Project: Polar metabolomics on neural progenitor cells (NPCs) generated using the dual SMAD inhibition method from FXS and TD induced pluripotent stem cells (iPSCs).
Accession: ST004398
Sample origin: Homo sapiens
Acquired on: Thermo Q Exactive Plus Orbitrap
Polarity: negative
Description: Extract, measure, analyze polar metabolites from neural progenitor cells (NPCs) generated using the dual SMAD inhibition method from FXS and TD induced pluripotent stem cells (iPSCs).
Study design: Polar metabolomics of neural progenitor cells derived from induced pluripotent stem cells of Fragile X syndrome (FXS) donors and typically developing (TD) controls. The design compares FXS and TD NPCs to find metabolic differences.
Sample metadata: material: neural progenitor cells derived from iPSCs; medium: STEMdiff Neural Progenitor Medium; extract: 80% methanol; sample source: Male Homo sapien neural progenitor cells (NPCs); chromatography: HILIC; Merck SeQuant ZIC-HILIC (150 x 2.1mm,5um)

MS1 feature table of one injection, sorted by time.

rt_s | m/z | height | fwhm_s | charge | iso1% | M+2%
553 | 294.994 | 1.7e5 | 11 | - | - | -
553 | 383.047 | 1.4e5 | 9 | - | - | -
555 | 111.007 | 8.9e5 | 16 | - | - | -
555 | 99.007 | 6.9e5 | 21 | - | - | -
555 | 372.971 | 3.0e5 | 9 | 1 | 14 | -
555 | 172.957 | 2.9e5 | 10 | - | - | -
555 | 390.982 | 2.7e5 | 8 | - | - | -
555 | 83.012 | 2.6e5 | 21 | - | - | -
555 | 74.992 | 2.4e5 | 34 | - | - | -
555 | 409.043 | 2.1e5 | 16 | - | - | -
555 | 203.067 | 2.0e5 | 16 | - | - | -
555 | 328.059 | 1.3e5 | 10 | - | - | -
556 | 166.995 | 2.7e5 | 6 | - | - | -
556 | 171.040 | 2.4e5 | 13 | - | - | -
557 | 347.040 | 2.7e5 | 10 | 1 | 9 | -
557 | 233.078 | 2.5e5 | 12 | - | - | -
558 | 308.016 | 2.9e5 | 5 | - | - | -
558 | 323.078 | 2.4e5 | 7 | - | - | -
558 | 344.976 | 1.3e5 | 9 | - | - | -
559 | 229.083 | 4.1e5 | 11 | - | - | -
559 | 205.072 | 3.9e5 | 23 | - | - | -
559 | 200.057 | 3.8e5 | 23 | - | - | -
559 | 212.094 | 3.7e5 | 45 | - | - | -
559 | 196.062 | 3.5e5 | 21 | - | - | -
559 | 118.003 | 3.3e5 | 7 | - | - | -
559 | 217.989 | 3.3e5 | 7 | - | - | -
559 | 132.019 | 3.2e5 | 27 | - | - | -
559 | 135.019 | 3.1e5 | 40 | - | - | -
559 | 275.125 | 2.9e5 | 7 | 1 | 10 | -
559 | 162.030 | 2.8e5 | 28 | - | - | -
559 | 260.089 | 2.4e5 | 10 | - | - | -
559 | 143.035 | 2.3e5 | 16 | - | - | -
559 | 180.077 | 2.3e5 | 28 | - | - | -
559 | 155.035 | 2.2e5 | 21 | - | - | -
559 | 161.993 | 2.2e5 | 7 | - | - | -
559 | 153.029 | 2.1e5 | 41 | - | - | -
559 | 144.019 | 2.0e5 | 23 | - | - | -
559 | 132.039 | 1.8e5 | 21 | - | - | -
559 | 206.068 | 1.8e5 | 7 | - | - | -
559 | 93.044 | 1.6e5 | 10 | - | - | -
559 | 108.032 | 1.6e5 | 23 | - | - | -
559 | 160.070 | 1.5e5 | 19 | - | - | -
559 | 217.084 | 1.5e5 | 19 | - | - | -
559 | 127.014 | 1.4e5 | 7 | - | - | -
559 | 174.030 | 1.4e5 | 6 | - | - | -
559 | 72.992 | 1.3e5 | 19 | - | - | -
559 | 163.050 | 1.3e5 | 9 | - | - | -
559 | 131.043 | 1.3e5 | 11 | - | - | -
559 | 303.013 | 9.6e5 | 5 | - | - | -
559 | 444.033 | 4.5e5 | 4 | - | - | -
559 | 466.015 | 1.6e5 | 6 | - | - | -
560 | 202.073 | 7.7e5 | 47 | - | - | -
560 | 167.996 | 5.9e5 | 9 | - | - | -
560 | 193.072 | 3.7e5 | 28 | - | - | -
560 | 340.998 | 3.5e5 | 4 | - | - | -
560 | 204.088 | 3.0e5 | 45 | - | - | -
560 | 199.062 | 2.8e5 | 17 | - | - | -
560 | 199.073 | 2.6e5 | 11 | - | - | -
560 | 169.051 | 2.4e5 | 23 | - | - | -
560 | 391.033 | 2.4e5 | 7 | 1 | 13 | -
560 | 94.039 | 1.8e5 | 54 | - | - | -
560 | 149.035 | 1.8e5 | 16 | - | - | -
560 | 219.088 | 1.7e5 | 19 | - | - | -
560 | 172.070 | 1.7e5 | 36 | - | - | -
560 | 155.045 | 1.5e5 | 13 | - | - | -
560 | 220.084 | 1.4e5 | 6 | - | - | -
560 | 119.035 | 1.4e5 | 6 | - | - | -
560 | 108.044 | 1.4e5 | 44 | - | - | -
560 | 137.054 | 1.4e5 | 23 | - | - | -
560 | 186.067 | 1.3e5 | 10 | - | - | -
560 | 212.057 | 1.3e5 | 23 | - | - | -
560 | 136.014 | 1.3e5 | 20 | - | - | -
561 | 400.990 | 4.1e5 | 5 | - | - | -
561 | 467.092 | 3.9e5 | 7 | 1 | 20 | -
562 | 138.066 | 7.7e5 | 24 | - | - | -
562 | 259.971 | 5.9e5 | 6 | - | - | -
562 | 297.956 | 4.2e5 | 4 | - | - | -
562 | 207.088 | 2.2e5 | 21 | - | - | -
562 | 217.073 | 2.0e5 | 27 | - | - | -
562 | 190.061 | 1.9e5 | 17 | - | - | -
562 | 164.065 | 1.7e5 | 23 | - | - | -
562 | 420.965 | 1.6e5 | 4 | - | - | -
562 | 96.044 | 1.4e5 | 31 | - | - | -
562 | 421.040 | 1.4e5 | 11 | - | - | -
562 | 151.070 | 1.4e5 | 16 | - | - | -
562 | 357.948 | 4.6e5 | 5 | - | - | -
562 | 284.947 | 1.3e5 | 5 | - | - | -
563 | 335.966 | 2.9e5 | 7 | - | - | -
563 | 377.922 | 2.5e5 | 4 | - | - | -
563 | 288.997 | 2.4e5 | 7 | - | - | -
563 | 112.984 | 2.2e5 | 264 | - | - | -
563 | 197.083 | 1.4e5 | 14 | - | - | -
563 | 261.029 | 9.3e5 | 6 | 1 | 5 | 4
563 | 489.994 | 2.2e5 | 11 | 1 | 14 | -
563 | 574.962 | 1.7e5 | 6 | - | - | -
563 | 455.912 | 1.5e5 | 7 | - | - | -
563 | 404.054 | 1.5e5 | 30 | - | - | -
563 | 296.983 | 1.4e5 | 5 | - | - | -
563 | 455.925 | 1.3e5 | 9 | - | - | -
565 | 133.013 | 9.8e5 | 4 | - | - | -
565 | 214.073 | 5.9e5 | 47 | - | - | -
565 | 326.989 | 4.9e5 | 7 | - | - | -
565 | 161.082 | 4.1e5 | 50 | - | - | -
565 | 325.184 | 3.2e5 | 30 | - | - | -
565 | 76.003 | 2.8e5 | 13 | - | - | -
565 | 307.007 | 2.4e5 | 7 | - | - | -
565 | 530.173 | 2.2e5 | 10 | 1 | 23 | -
565 | 500.931 | 2.2e5 | 7 | - | - | -
565 | 212.074 | 2.1e5 | 44 | - | - | -
565 | 115.029 | 1.7e5 | 20 | - | - | -
565 | 311.169 | 2.1e5 | 33 | - | - | -
565 | 423.162 | 1.8e5 | 30 | - | - | -
565 | 479.870 | 1.8e5 | 10 | - | - | -
565 | 672.939 | 1.7e5 | 6 | - | - | -
566 | 457.889 | 9.3e5 | 9 | - | - | -
566 | 219.978 | 5.1e5 | 11 | - | - | -
566 | 146.054 | 3.8e5 | 40 | - | - | -
566 | 174.077 | 3.5e5 | 45 | - | - | -
566 | 142.040 | 2.8e5 | 43 | - | - | -
566 | 170.996 | 2.5e5 | 13 | - | - | -
566 | 151.061 | 2.4e5 | 48 | - | - | -
566 | 280.036 | 2.4e5 | 13 | - | - | -
566 | 137.046 | 2.4e5 | 45 | - | - | -
566 | 84.019 | 2.0e5 | 34 | - | - | -
566 | 99.055 | 1.9e5 | 7 | - | - | -
566 | 147.055 | 1.8e5 | 20 | - | - | -
566 | 215.093 | 1.7e5 | 17 | - | - | -
566 | 185.154 | 1.7e5 | 60 | - | - | -
566 | 187.073 | 1.5e5 | 23 | - | - | -
566 | 240.100 | 1.3e5 | 13 | - | - | -
566 | 531.920 | 2.9e5 | 9 | - | - | -
567 | 96.937 | 4.5e5 | 7 | - | - | -
567 | 433.943 | 3.2e5 | 10 | - | - | -
567 | 136.948 | 3.0e5 | 16 | - | - | -
567 | 402.995 | 2.6e5 | 13 | 1 | 10 | -
567 | 141.030 | 2.1e5 | 26 | - | - | -
567 | 194.858 | 1.9e5 | 9 | - | - | -
567 | 101.034 | 1.4e5 | 13 | - | - | -
567 | 279.164 | 1.4e5 | 34 | - | - | -
569 | 390.901 | 1.1e6 | 13 | - | - | -
569 | 96.978 | 8.9e5 | 6 | - | - | -
569 | 80.962 | 8.8e5 | 13 | - | - | -
569 | 488.878 | 4.0e5 | 10 | - | - | -
569 | 96.974 | 3.5e5 | 14 | - | - | -
569 | 96.955 | 2.9e5 | 7 | - | - | -
569 | 555.865 | 2.8e5 | 10 | - | - | -
569 | 298.859 | 2.6e5 | 13 | - | - | -
569 | 118.950 | 2.4e5 | 24 | - | - | -
569 | 97.434 | 2.2e5 | 10 | - | - | -
569 | 586.854 | 2.2e5 | 9 | - | - | -
569 | 96.506 | 2.0e5 | 7 | - | - | -
569 | 136.961 | 1.7e5 | 10 | - | - | -
569 | 475.990 | 1.6e5 | 24 | - | - | -
569 | 308.058 | 1.5e5 | 26 | - | - | -
569 | 426.819 | 1.3e5 | 13 | - | - | -
569 | 196.275 | 1.3e5 | 6 | - | - | -
569 | 496.864 | 1.4e5 | 13 | - | - | -
570 | 398.886 | 1.2e6 | 13 | - | - | -
570 | 96.998 | 5.4e5 | 7 | - | - | -
570 | 265.148 | 3.5e5 | 17 | - | - | -
570 | 207.014 | 3.2e5 | 14 | - | - | -
570 | 96.982 | 2.3e5 | 9 | - | - | -
570 | 140.976 | 1.7e5 | 10 | - | - | -
570 | 145.061 | 1.5e5 | 6 | - | - | -
570 | 193.630 | 1.4e5 | 7 | - | - | -
571 | 316.869 | 6.4e5 | 11 | - | - | -
571 | 513.823 | 4.1e5 | 13 | - | - | -
571 | 634.746 | 3.6e5 | 10 | - | - | -
572 | 71.012 | 4.8e5 | 6 | - | - | -
572 | 133.006 | 3.5e5 | 10 | - | - | -
572 | 732.723 | 2.0e5 | 10 | - | - | -
572 | 257.045 | 1.6e5 | 10 | - | - | -
572 | 618.786 | 1.5e5 | 10 | - | - | -
572 | 322.045 | 1.3e5 | 10 | - | - | -
573 | 610.800 | 6.9e5 | 13 | - | - | -
573 | 514.824 | 3.2e5 | 14 | - | - | -
573 | 397.890 | 3.1e5 | 11 | - | - | -
573 | 554.779 | 2.5e5 | 18 | - | - | -
573 | 300.909 | 1.9e5 | 10 | - | - | -
573 | 478.922 | 1.9e5 | 13 | 1 | 15 | -
573 | 96.506 | 1.5e5 | 9 | - | - | -
573 | 552.959 | 2.5e5 | 7 | 1 | 16 | -
575 | 357.000 | 7.2e5 | 17 | - | - | -
575 | 194.955 | 5.6e5 | 7 | - | - | -
575 | 510.861 | 2.5e5 | 14 | - | - | -
576 | 210.007 | 1.1e6 | 11 | - | - | -
576 | 138.066 | 6.1e5 | 11 | - | - | -
576 | 230.991 | 5.1e5 | 13 | - | - | -
576 | 260.026 | 2.2e5 | 11 | - | - | -
576 | 652.757 | 2.3e5 | 17 | - | - | -
577 | 72.992 | 5.8e5 | 14 | - | - | -
577 | 266.088 | 3.1e5 | 11 | - | - | -
577 | 143.070 | 2.7e5 | 14 | - | - | -
577 | 78.961 | 2.6e5 | 16 | - | - | -
577 | 364.065 | 1.6e5 | 14 | - | - | -
577 | 290.982 | 1.5e5 | 9 | - | - | -
579 | 412.883 | 9.7e5 | 23 | - | - | -
579 | 436.828 | 6.8e5 | 22 | - | - | -
579 | 534.805 | 4.1e5 | 21 | - | - | -
579 | 132.270 | 2.1e5 | 10 | - | - | -
